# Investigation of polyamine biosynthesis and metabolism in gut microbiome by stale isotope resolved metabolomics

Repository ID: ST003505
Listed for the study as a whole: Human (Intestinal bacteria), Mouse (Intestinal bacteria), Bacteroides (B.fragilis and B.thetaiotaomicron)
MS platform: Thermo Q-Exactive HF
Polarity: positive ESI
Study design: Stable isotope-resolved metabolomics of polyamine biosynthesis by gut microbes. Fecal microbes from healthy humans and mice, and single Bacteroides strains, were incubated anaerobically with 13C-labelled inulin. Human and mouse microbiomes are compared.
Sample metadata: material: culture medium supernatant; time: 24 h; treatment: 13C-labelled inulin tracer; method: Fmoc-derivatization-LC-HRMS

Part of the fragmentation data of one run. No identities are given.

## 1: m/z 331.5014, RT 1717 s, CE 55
126.1544,999
302.9207,849
97.9865,817
59.0344,764

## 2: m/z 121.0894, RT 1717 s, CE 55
115.2652,999
77.3107,926
107.5449,869
58.4484,839
61.2433,795
57.4072,789
60.4149,754
54.1469,730
53.8703,706
53.8092,658

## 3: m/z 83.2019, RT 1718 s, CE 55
58.9241,999
74.0645,991
54.0567,944
51.0006,882
60.0890,875
52.0467,843
74.8940,840
59.0655,839
70.9028,823
68.8970,777
58.9204,776
63.9212,768
57.0692,737

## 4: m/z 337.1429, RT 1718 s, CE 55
269.7762,999
141.0124,934
58.0318,889
50.0042,815
101.8579,799

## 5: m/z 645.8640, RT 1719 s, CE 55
582.5684,999
486.2491,939
387.2430,918
51.9570,869
147.9413,831

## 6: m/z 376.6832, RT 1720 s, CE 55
132.7055,999
269.5688,986
52.8609,813
80.0429,784
58.4858,737
59.1231,716

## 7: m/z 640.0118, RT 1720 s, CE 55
636.0153,999
247.1978,933
561.7225,919
342.8242,855
167.0703,847
268.0893,839
225.8893,824
99.1200,819
186.2119,807
398.2343,806
296.9839,780
187.2166,768
55.0617,683

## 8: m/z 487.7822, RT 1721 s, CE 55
110.1870,999
82.0935,919
95.4630,852
57.2852,831
251.5661,813
160.4838,765
59.2441,744
51.7292,733
51.3411,710
57.3191,702

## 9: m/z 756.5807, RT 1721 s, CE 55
499.1842,999
342.7249,945
314.2935,920
301.2176,899
421.4686,883
101.9727,816
54.0007,670

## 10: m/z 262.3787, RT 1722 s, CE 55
127.8636,999
73.0888,906
137.1014,863
70.0247,777

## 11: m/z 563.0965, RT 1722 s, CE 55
292.0659,999
284.0114,879
194.2283,786
172.9149,768

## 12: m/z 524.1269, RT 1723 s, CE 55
352.6957,999
211.8991,866
122.8458,859
158.0078,833
60.0709,782
